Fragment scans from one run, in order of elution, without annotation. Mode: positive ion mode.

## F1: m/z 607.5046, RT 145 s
59.0626	40
184.0782	11
311.1405	29
327.1725	30
355.2040	31
413.2713	8
487.2965	73
489.2401	64
547.3472	48
547.5750	19
549.3416	10
554.4234	29
572.4556	20
589.4365	100
589.4673	50
590.3140	40
590.4357	10
590.4607	30
607.5016	100

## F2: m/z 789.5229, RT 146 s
116.9647	3
184.0724	3
195.0354	100
253.0898	5
401.1964	3
515.3804	2
595.4370	15
649.3938	4
729.3718	5
771.5083	7
789.5222	69

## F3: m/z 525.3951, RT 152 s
86.0979	4
104.1080	24
105.1110	6
124.9997	6
184.0736	100
185.0765	30
258.1089	2
342.3074	7
448.2899	3
507.3629	55
523.6947	4

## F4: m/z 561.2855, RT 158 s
59.0622	10
59.0890	1
195.0383	2
232.9788	1
315.2378	1
337.2404	1
367.2786	1
433.1498	1
479.1853	7
497.2073	1
501.1125	2
501.1236	1
501.2563	1
501.3060	1
503.2236	1
525.4228	5
525.4566	1
543.4231	3
543.4797	3
561.2859	100

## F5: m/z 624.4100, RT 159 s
59.0626	27
104.1040	2
104.1129	2
162.9490	2
184.0697	2
185.0797	1
195.0357	2
291.1941	2
309.1941	4
461.3855	2
504.2440	2
504.3090	5
506.2829	6
520.2622	4
524.3653	2
525.3660	8
553.4379	3
553.4683	1
561.4818	4
562.3033	16
562.3270	3
562.3412	5
564.3353	3
564.3923	3
571.4526	1
571.4781	7
580.3052	1
580.3510	3
589.4728	13
589.4948	1
607.4208	2
607.4525	2
607.4645	5
607.4801	3
607.5095	1
624.4114	100

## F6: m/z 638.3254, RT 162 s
337.0221	7
338.0274	3
393.0864	6
394.0891	5
469.1177	2
470.1216	4
525.1778	8
526.1813	28
581.2390	14
582.2443	100
621.3082	6

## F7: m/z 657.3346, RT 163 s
526.1854	2
527.1827	4
528.1877	5
581.2418	8
582.2449	8
583.2467	12
584.2503	35
637.3008	19
638.3066	16
639.3080	5
640.3124	100
657.3295	25

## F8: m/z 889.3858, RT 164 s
59.0624	6
195.0350	26
253.0900	100
617.1840	2
659.2725	2
695.3591	31
831.3466	4
889.3829	23

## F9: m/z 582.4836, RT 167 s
59.0624	17
104.1027	7
159.0113	4
184.0750	11
240.0489	8
261.2271	5
267.2003	8
279.2306	6
337.0210	24
338.0397	24
393.0706	7
393.0886	10
394.0883	10
470.1152	16
511.4091	11
524.3484	8
524.3749	100
526.1758	50
526.1948	22
526.2048	4
529.4547	11
546.4960	12
547.4417	15
547.4698	27
565.4464	47
565.4702	4
582.4901	71

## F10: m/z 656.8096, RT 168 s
59.0624	6
393.0835	3
394.0899	2
525.1756	4
526.1801	4
527.1828	10
581.2362	10
582.2433	8
583.2465	37
584.2552	4
637.3039	30
638.3025	2
639.3073	100
640.3093	11
654.3215	5
656.8082	9

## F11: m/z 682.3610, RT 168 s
525.1835	2
581.2398	11
597.4441	1
622.3454	1
637.3037	17
682.3582	100

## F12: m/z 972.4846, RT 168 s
336.1291	2
336.1385	2
581.2458	16
581.2949	2
637.3032	100
654.3309	15
910.3863	3
972.4788	19

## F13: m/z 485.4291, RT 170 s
59.0648	48
116.9651	8
127.0770	4
148.8871	14
195.0372	58
222.1462	6
305.2291	6
324.1774	7
365.2746	28
425.2570	8
427.0109	8
467.2072	72
485.4308	100

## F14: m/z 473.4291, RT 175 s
59.0625	30
116.9686	17
134.9790	3
195.0344	64
195.0576	3
201.0445	9
232.9916	5
237.0755	9
279.0952	40
279.2870	6
315.2038	4
324.3272	31
455.3947	2
456.4012	2
473.4269	100

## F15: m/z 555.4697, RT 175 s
59.0631	25
73.0455	1
74.0508	1
195.0357	2
208.0292	1
223.0629	1
224.0612	4
266.9972	5
267.9990	3
282.0478	1
282.0594	1
297.0743	1
298.0798	1
317.1789	1
342.0195	1
355.0566	1
355.0738	4
356.0702	13
361.2527	1
371.1006	7
372.1009	19
379.2881	1
390.9620	1
409.0244	1
497.2856	1
501.4645	2
519.4334	3
537.4319	3
537.4781	2
538.1229	1
538.1753	1
538.4290	2
538.4504	1
553.4976	1
555.4724	100

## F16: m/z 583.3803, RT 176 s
59.0635	4
116.9694	5
134.9756	3
151.0759	12
177.0952	2
184.0723	3
195.0356	72
219.1400	2
219.1718	29
297.1205	2
305.0970	2
310.9996	2
317.0871	2
328.9987	2
329.0167	3
353.0459	2
371.0533	67
374.9945	2
389.0652	26
389.1989	2
415.3572	24
503.3245	3
510.2818	1
519.4608	1
520.4278	4
525.3674	5
525.3856	2
547.3604	2
548.4271	2
548.4671	9
548.5101	2
565.0809	12
566.4826	5
583.3840	100

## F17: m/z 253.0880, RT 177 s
59.0629	42
116.9683	55
134.9790	5
152.9884	3
195.0355	100
253.0901	13

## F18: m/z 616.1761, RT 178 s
109.1016	1
147.1158	1
171.1386	2
197.1552	2
207.1729	1
245.2230	3
246.2287	1
246.2377	1
263.2404	6
264.2375	3
265.2480	1
281.2452	11
282.2491	12
283.2532	9
299.2591	7
300.2606	3
301.2707	2
317.2693	7
318.2736	11
319.2712	5
319.2791	2
421.3898	2
498.1522	4
557.1614	17
562.4808	3
562.5067	1
563.4702	1
563.5078	2
580.4894	2
580.5131	1
581.4966	3
581.5234	1
598.5269	2
599.4802	1
599.5229	5
616.1743	100

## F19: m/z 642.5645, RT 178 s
83.0893	2
139.1104	1
179.1396	5
189.1600	1
193.1582	3
197.1528	5
207.1774	3
253.2470	3
263.2342	9
281.2485	24
299.2566	7
317.2632	22
326.2856	2
361.2327	13
362.2309	20
522.3618	3
522.3875	18
582.2622	4
597.5009	4
597.5277	3
607.4404	4
607.5556	15
607.5883	7
619.4950	6
619.5196	3
642.5588	100

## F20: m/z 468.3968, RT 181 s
81.0699	3
95.0851	4
133.0854	6
149.1373	10
151.1122	13
177.1129	4
185.1470	2
205.1598	7
227.2115	3
247.2449	3
279.2295	2
283.1759	28
294.3173	3
295.3257	4
296.3257	2
303.2682	6
307.2764	2
312.3259	2
314.3315	7
315.3093	2
327.2669	5
327.3167	3
379.3406	2
387.3569	3
391.3461	3
397.3563	3
405.3739	49
415.3584	82
425.3043	6
433.3626	100
450.3213	7
451.3598	10
451.3784	40

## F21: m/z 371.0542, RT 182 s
59.0639	29
59.0733	4
116.9691	46
129.0520	5
134.9810	2
152.9883	10
161.0288	9
192.8944	12
195.0358	100
232.9915	4
268.2570	6
268.9433	11
311.0143	4
311.0342	4
328.9975	12
329.0138	9
353.0602	7
371.0524	87

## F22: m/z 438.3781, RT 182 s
59.0637	7
89.0605	15
133.0829	24
149.0229	4
151.0949	11
169.0237	3
177.1143	9
195.1291	5
239.1478	100
403.3367	2
403.3593	9
420.3546	7
421.2478	12
421.2695	7
421.3468	50

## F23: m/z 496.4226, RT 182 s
86.0976	2
89.0625	7
104.1093	9
125.0045	5
133.0851	11
177.1145	9
184.0725	30
207.1701	6
221.1394	3
239.1520	2
283.1762	50
355.3156	6
355.3229	4
443.3969	13
461.4045	9
478.3188	3
478.3347	18
478.3986	4
479.3942	26
496.4176	100

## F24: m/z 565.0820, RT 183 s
116.9698	8
195.0366	30
268.9467	4
310.9915	5
329.0047	16
353.0441	4
371.0513	100
546.9124	3
565.0798	13

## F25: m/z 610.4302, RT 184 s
141.0162	2
151.0756	36
175.0767	3
277.2206	2
279.2282	3
295.2240	3
297.2484	2
355.0753	2
417.3704	79
441.3733	4
482.3747	13
539.4456	3
557.3788	22
557.4376	2
557.4661	2
575.4685	6
593.3992	4
593.4747	5
610.4280	100

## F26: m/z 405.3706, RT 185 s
59.0630	6
67.0532	2
79.0566	2
81.0727	1
95.0927	3
109.1012	1
174.1379	1
175.1385	3
405.3678	100

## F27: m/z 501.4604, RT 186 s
59.0621	43
116.1101	4
195.0319	1
217.0241	1
283.1636	7
343.2733	4
369.3420	4
375.9829	2
381.2239	4
483.3009	2
501.4612	100

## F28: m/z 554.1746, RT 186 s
73.0495	3
207.0328	10
223.0627	22
225.0463	4
266.9975	13
268.9758	2
281.0527	26
297.0829	7
315.0893	3
341.0158	3
353.9297	2
355.0699	73
371.1004	100
429.1059	2
519.1387	6
537.1329	4
554.1760	20

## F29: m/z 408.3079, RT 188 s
81.0199	12
94.0260	5
108.0435	2
122.0600	2
136.0733	3
149.0234	5
150.0892	4
164.1044	9
178.1202	4
192.1359	7
195.1249	9
206.1482	6
206.1624	2
220.1644	6
221.1754	72
222.1836	5
236.1606	5
248.1603	5
249.1750	9
250.1781	100
266.1734	31
362.3019	19
391.3487	7
406.2926	26
408.3081	80

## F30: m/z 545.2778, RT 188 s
98.9862	3
165.0259	3
183.0416	16
229.0021	33
321.2362	3
361.1008	3
379.1138	10
435.1684	100
545.2797	30

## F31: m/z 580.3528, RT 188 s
116.9685	8
134.9777	2
172.1109	2
195.0347	100
293.2502	2
544.4764	4
545.4513	5
562.4825	11
562.5207	5
563.4528	3
580.3477	20

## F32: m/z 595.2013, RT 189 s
59.0624	5
81.0751	3
141.0892	4
149.0985	4
188.1565	6
189.1665	3
256.9604	4
279.2408	6
280.2286	11
307.2515	9
401.1882	2
405.3672	11
405.3885	7
406.3709	4
406.3894	2
460.3878	5
524.4421	27
542.4620	44
542.5036	3
559.4642	25
559.4916	8
560.4471	12
560.4708	100
577.4776	42
578.4844	94
578.5178	5
595.1986	28

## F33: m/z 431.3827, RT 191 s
95.0866	3
116.9685	19
134.9764	3
163.1466	4
173.1322	6
193.1595	2
195.0353	60
228.2014	10
237.0828	100
244.1932	10
312.2904	5
371.2379	3
414.2972	3
414.3679	3
431.3823	55

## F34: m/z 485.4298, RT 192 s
83.0835	3
83.0908	7
100.1123	76
195.0361	14
307.2489	7
324.2290	31
341.2342	5
383.2508	8
425.2827	9
450.3489	3
450.4088	3
465.2752	9
467.3507	3
467.3690	3
467.3965	3
468.4283	3
485.4245	100

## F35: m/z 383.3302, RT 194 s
81.0683	2
309.2113	5
323.2245	100
324.2298	4
341.2345	19
383.3303	93

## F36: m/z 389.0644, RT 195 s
116.9678	25
134.9787	4
152.9877	2
195.0357	100
329.2391	7
371.0528	18
389.0618	7

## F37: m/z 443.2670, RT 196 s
308.2217	2
309.2090	41
323.2245	100
324.2289	4
327.2151	8
341.2368	24
383.2462	30
443.2661	41

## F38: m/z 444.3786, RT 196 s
59.0628	28
100.1129	10
250.1781	4
309.2116	26
310.2113	40
323.2081	5
323.2272	34
324.2290	100
328.2298	3
341.2257	3
341.2471	4
342.2385	27
384.2515	32
384.2875	7
399.2572	7
402.2690	3
402.2931	2
409.3717	9
427.3909	5
444.3773	48

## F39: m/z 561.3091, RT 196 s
217.0179	100
367.2785	11
543.4758	4
561.3057	25

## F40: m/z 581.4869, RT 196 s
59.0628	19
116.9640	1
195.0379	10
196.0462	3
220.1791	2
236.9809	1
237.0819	2
237.1264	3
303.2473	7
394.3808	2
419.3933	2
461.3328	3
501.2715	1
501.3837	7
521.2490	5
527.4790	2
528.4609	3
545.4550	4
545.4912	34
546.4558	3
563.4247	3
563.4541	2
563.4788	8
563.5007	9
564.3950	2
564.4788	4
581.4839	100

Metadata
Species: Homo sapiens
Clinical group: bipolar disorder (type I)
Method: positive mode QTOF
Material: fasted plasma
Data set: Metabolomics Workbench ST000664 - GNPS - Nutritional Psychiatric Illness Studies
